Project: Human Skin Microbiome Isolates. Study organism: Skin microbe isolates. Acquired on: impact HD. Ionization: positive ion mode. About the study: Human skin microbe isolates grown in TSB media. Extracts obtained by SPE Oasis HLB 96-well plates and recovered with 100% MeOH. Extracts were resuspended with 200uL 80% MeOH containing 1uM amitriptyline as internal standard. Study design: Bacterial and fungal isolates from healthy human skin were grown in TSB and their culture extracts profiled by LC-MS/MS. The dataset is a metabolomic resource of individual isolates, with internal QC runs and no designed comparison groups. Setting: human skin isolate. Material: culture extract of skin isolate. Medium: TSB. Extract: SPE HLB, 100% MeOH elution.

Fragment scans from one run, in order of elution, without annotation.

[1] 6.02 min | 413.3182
30-100%: m/z 413.3163
5-30%: m/z 311.2822 119.0607 132.0757
0-5%: m/z 297.2682 123.0558

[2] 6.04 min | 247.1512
30-100%: m/z 124.0608
5-30%: m/z 120.0539 148.0635 107.0346 154.0509 125.0650
0-5%: m/z 165.0907 103.0260 83.0322

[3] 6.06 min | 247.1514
30-100%: m/z 124.0609
5-30%: m/z 148.0646 120.0537 154.0511 83.0298 165.0881 98.0308 107.0314
0-5%: m/z 125.0626

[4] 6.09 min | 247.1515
30-100%: m/z 124.0608 148.0627
5-30%: m/z 154.0524 107.0316 165.0923 125.0679 120.0540 98.0289
0-5%: m/z 83.0293

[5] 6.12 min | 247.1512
30-100%: m/z 124.0613
5-30%: m/z 148.0654 120.0535 154.0533 98.0315 165.0935 125.0651 107.0325 83.0290 131.0220

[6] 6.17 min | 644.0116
30-100%: m/z 283.2506 641.4100 642.4076 255.2183 311.2841 284.2541
5-30%: m/z 640.5921 312.2850 285.2556 641.5885 641.9355 519.2625 256.2244 644.0053

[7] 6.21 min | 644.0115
30-100%: m/z 641.4094 283.2509 642.4139
5-30%: m/z 255.2176 311.2834 284.2540 640.5811 641.9324 641.5933 644.0160 312.2857 301.2011 606.8987 256.2148

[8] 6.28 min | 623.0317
30-100%: m/z 540.0037 623.0312 477.9849 558.0154
5-30%: m/z 393.9639 475.9892 455.9832 413.9702 415.9659 331.9442 289.9310 541.0058 351.9514 457.9771 333.9403 329.9495
0-5%: m/z 353.9465 290.9135 478.9851 311.9351 269.9248 395.9591 291.9277 373.9571 287.9368 349.9557 274.9178 125.9660

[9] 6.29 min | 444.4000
30-100%: m/z 311.2837 312.2878
5-30%: m/z 325.2995 326.3028 444.3955
0-5%: m/z 313.2902 172.9568

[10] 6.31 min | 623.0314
30-100%: m/z 540.0046 623.0316 477.9855 558.0156
5-30%: m/z 393.9640 475.9905 455.9824 413.9706 415.9681 331.9439 351.9514 541.0074 289.9312 457.9808 373.9569
0-5%: m/z 395.9592 291.9272 287.9367 269.9243 478.9847 274.9200 311.9363 290.9127 391.9676 371.9579 353.9484

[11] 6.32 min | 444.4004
30-100%: m/z 311.2836
5-30%: m/z 312.2872 325.2998 444.3963
0-5%: m/z 326.3025 104.9645 313.2937 184.8679

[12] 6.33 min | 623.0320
30-100%: m/z 540.0040 623.0317 477.9846 558.0154
5-30%: m/z 393.9636 475.9896 455.9824 413.9700 415.9657 331.9439 351.9492 541.0085 289.9318 457.9768 269.9236 287.9350 290.9146 353.9452 373.9548
0-5%: m/z 333.9388 291.9263 329.9481 125.9659 395.9589 352.9341 274.9196 311.9357 559.0186

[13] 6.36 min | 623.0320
30-100%: m/z 540.0038 623.0319 477.9852 558.0144
5-30%: m/z 393.9626 455.9826 475.9894 413.9704 415.9653 331.9442 541.0063 351.9496 289.9311 457.9794 287.9358 353.9473 269.9238 291.9261
0-5%: m/z 125.9655 290.9146 329.9476 333.9403 395.9598 478.9822 373.9578 248.9647 274.9188 349.9569

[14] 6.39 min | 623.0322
30-100%: m/z 540.0039 623.0313 477.9859 558.0138
5-30%: m/z 455.9831 393.9637 475.9886 413.9712 415.9653 331.9436 541.0076 351.9512 289.9300 457.9808 353.9475 287.9338 329.9486 373.9585
0-5%: m/z 395.9583 290.9159 269.9229 478.9863 291.9262 349.9576

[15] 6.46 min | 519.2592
30-100%: m/z 519.2573
5-30%: m/z 184.8703 516.3254 517.3790 517.4203 517.3242 479.2605

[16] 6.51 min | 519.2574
30-100%: m/z 519.2578
5-30%: m/z 184.8673 172.9596 266.8796
0-5%: m/z 251.1105 517.3094 517.4272

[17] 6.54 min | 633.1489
30-100%: m/z 633.1492
0-5%: m/z 631.4575 184.8719 214.9514 301.0430 357.0583 242.8312 200.9337

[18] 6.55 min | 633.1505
30-100%: m/z 633.1483
0-5%: m/z 329.2316 214.9493 631.4404 128.9275

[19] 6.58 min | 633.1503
30-100%: m/z 633.1509
5-30%: m/z 329.2335 631.4796 631.4367
0-5%: m/z 330.2370 184.8687

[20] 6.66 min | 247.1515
30-100%: m/z 124.0609 148.0631
5-30%: m/z 165.0897 120.0537 107.0315
0-5%: m/z 154.0512 83.0280 125.0637

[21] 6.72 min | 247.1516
30-100%: m/z 124.0604
5-30%: m/z 148.0625 165.0921 125.0632 107.0309
0-5%: m/z 149.0635 154.0518 120.0534 189.0949 83.0294

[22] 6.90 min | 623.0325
30-100%: m/z 540.0043 623.0311 477.9856 558.0148
5-30%: m/z 393.9659 475.9896 455.9815 413.9700 415.9671 331.9456 541.0051 289.9318 351.9493 373.9567 457.9777 353.9466
0-5%: m/z 290.9141 333.9375 478.9785 329.9490 311.9398 125.9663 269.9254 309.9415 395.9581 602.0244 287.9358 352.9337

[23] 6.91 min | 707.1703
30-100%: m/z 707.1697
5-30%: m/z 495.2621
0-5%: m/z 551.3256 184.8705 607.3914 355.0635 663.4615 357.0573 496.2544 356.0549 608.3848 123.0144 519.2556 200.9314 223.0453 359.0235

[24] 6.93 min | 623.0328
30-100%: m/z 540.0035 623.0314 477.9844 558.0159
5-30%: m/z 475.9879 393.9642 455.9822 413.9714 331.9448 415.9652 351.9498 541.0056 457.9767 289.9317 353.9468
0-5%: m/z 329.9486 287.9346 247.9194 333.9413 125.9660 311.9353 290.9182 291.9290 395.9595 309.9435 354.9307

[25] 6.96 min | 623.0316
30-100%: m/z 540.0040 623.0314 477.9857 558.0150
5-30%: m/z 475.9886 393.9627 455.9828 415.9654 331.9435 413.9712 541.0046 289.9308 353.9469 457.9798 269.9216 351.9527 287.9339
0-5%: m/z 391.9655 290.9157 309.9388

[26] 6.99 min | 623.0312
30-100%: m/z 540.0036 623.0301 477.9870
5-30%: m/z 558.0144 393.9630 475.9920 455.9817 413.9702 415.9647 351.9516 541.0060 331.9422 289.9308 457.9777 269.9240 353.9445
0-5%: m/z 311.9380 290.9136 373.9514 395.9585 416.9517 125.9657 184.8711

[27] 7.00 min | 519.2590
30-100%: m/z 519.2575
5-30%: m/z 184.8692
0-5%: m/z 517.3642 517.3033 172.9588

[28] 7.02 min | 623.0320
30-100%: m/z 623.0302 540.0036 477.9842 558.0129
5-30%: m/z 393.9623 475.9905 455.9818 415.9664 413.9721 331.9424 541.0059 457.9778 289.9298 351.9490 395.9596 353.9457 329.9483
0-5%: m/z 269.9240 373.9539 184.8683 287.9357

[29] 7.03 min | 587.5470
30-100%: m/z 587.5457
5-30%: m/z 519.2613 520.2621
0-5%: m/z 184.8672 558.0129 104.9646 585.5292 214.9454 585.4232 172.9563

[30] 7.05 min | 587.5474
30-100%: m/z 587.5477
5-30%: m/z 519.2563 520.2614
0-5%: m/z 558.0135 585.4383 184.8694 521.2592 585.5325 172.9577 104.9641 584.3730

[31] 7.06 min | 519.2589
30-100%: m/z 519.2573
5-30%: m/z 184.8693
0-5%: m/z 517.3643 104.9640 185.8666 329.1537 172.9575 516.4102 156.9653 81.0397

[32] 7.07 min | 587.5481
30-100%: m/z 587.5471
5-30%: m/z 519.2618
0-5%: m/z 520.2579 558.0134 585.4244 266.8788 184.8684 90.9446 104.9628 529.4588 226.9361 586.0470 521.2617

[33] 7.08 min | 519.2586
30-100%: m/z 519.2584
5-30%: m/z 184.8694
0-5%: m/z 237.0899 517.3755 517.4560 372.1627

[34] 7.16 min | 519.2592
30-100%: m/z 519.2588
5-30%: m/z 184.8680 517.3626
0-5%: m/z 517.4489 517.2452 516.4523 64.9428 192.0554

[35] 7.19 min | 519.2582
30-100%: m/z 519.2581
5-30%: m/z 184.8700
0-5%: m/z 517.3659 104.9633 242.8319 252.8626 172.9580 517.3260 267.1022 175.0147

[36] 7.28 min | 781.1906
30-100%: m/z 781.1891
5-30%: m/z 116.1163 105.0417 184.8673 240.9537 551.3344 122.0694 779.5521
0-5%: m/z 117.1185 200.9350 186.9761 172.9594 607.3841 608.3981 254.9683 777.5449

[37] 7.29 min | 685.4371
30-100%: m/z 685.4369

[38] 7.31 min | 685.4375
30-100%: m/z 685.4373

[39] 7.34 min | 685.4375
30-100%: m/z 685.4374

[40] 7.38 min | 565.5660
30-100%: m/z 310.2990 282.2658 311.3024
5-30%: m/z 299.2936 309.3148 327.3249 283.2698 281.2805 184.8696 172.9582 267.2530 312.3112 254.9677 104.9642 214.9504 563.2791 562.3612
0-5%: m/z 563.3494 563.3837 328.3268 284.2762 90.9476 413.2703 175.0113

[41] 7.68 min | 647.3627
30-100%: m/z 647.3643
5-30%: m/z 172.9570
0-5%: m/z 184.8689 240.9535 645.4905 186.9765 158.9406 645.5381 645.3571 216.9029 90.9446 226.9352 254.9661

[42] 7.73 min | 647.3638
30-100%: m/z 647.3641
0-5%: m/z 158.9417 184.8672 645.5521 196.9778 644.3439 90.9471 172.9623 240.9548 645.4907 645.3537 160.9944 257.0592 612.4089 252.8631 176.0463 200.9313 441.2777 587.5023 228.9676 226.9373

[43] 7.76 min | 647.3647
30-100%: m/z 647.3646
0-5%: m/z 90.9467 104.9627 172.9596 645.5334 608.4188 240.9490 200.9346 184.8676 214.9520 645.4596 319.2168 591.4017 266.8763 196.9788 177.0310 645.3456 644.8521 158.9423

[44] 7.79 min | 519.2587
30-100%: m/z 519.2576
0-5%: m/z 104.9641 184.8680 158.9430 172.9570 517.3790 240.9570 517.3095 319.1762 209.9319

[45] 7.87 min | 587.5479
30-100%: m/z 587.5478 519.2582
5-30%: m/z 520.2628
0-5%: m/z 521.2614 585.4504 172.9576 474.3043 226.9356 134.9770 104.9636 158.9410 585.5242 475.3119 156.9741 186.9734 217.0661 184.8692 240.9509 200.9324 196.9707 438.1866 254.9667 180.9878 437.1812

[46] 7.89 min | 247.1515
30-100%: m/z 124.0611
5-30%: m/z 148.0626 165.0916 107.0314
0-5%: m/z 125.0635 149.0683 83.0280

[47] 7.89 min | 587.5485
30-100%: m/z 587.5483 519.2585
5-30%: m/z 520.2623 585.4445
0-5%: m/z 585.5284 172.9592 521.2711 177.0303 158.9405 474.3122 176.9926 132.9623 184.8724 475.3172 90.9471 254.9690 529.4255 240.9537 418.2274

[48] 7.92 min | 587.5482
30-100%: m/z 587.5473 519.2568
5-30%: m/z 520.2605 585.4450
0-5%: m/z 521.2610 585.5280 104.9630 172.9597 474.3166 134.9792 437.1906 177.0306 184.8704 240.9519 254.9675 156.9695 193.0656 214.9539

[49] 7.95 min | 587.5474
30-100%: m/z 587.5475 519.2592
5-30%: m/z 520.2615 585.4440
0-5%: m/z 90.9481 172.9591 585.5291 104.9634 240.9480 214.9484 184.8714 186.9745 521.2599 230.9245 371.1552 107.9379 273.0977 82.9131 132.9637 162.0241 177.0313 179.0838

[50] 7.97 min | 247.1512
30-100%: m/z 124.0610
5-30%: m/z 148.0643 107.0317 165.0907
0-5%: m/z 125.0637 83.0282 166.9882 177.0325

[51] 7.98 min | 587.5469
30-100%: m/z 587.5449 519.2560
5-30%: m/z 520.2609 585.4454
0-5%: m/z 104.9636 200.9333 521.2693 186.9747 585.5284 172.9581 158.9397 371.1548 90.9467 134.9783 240.9486 184.8656
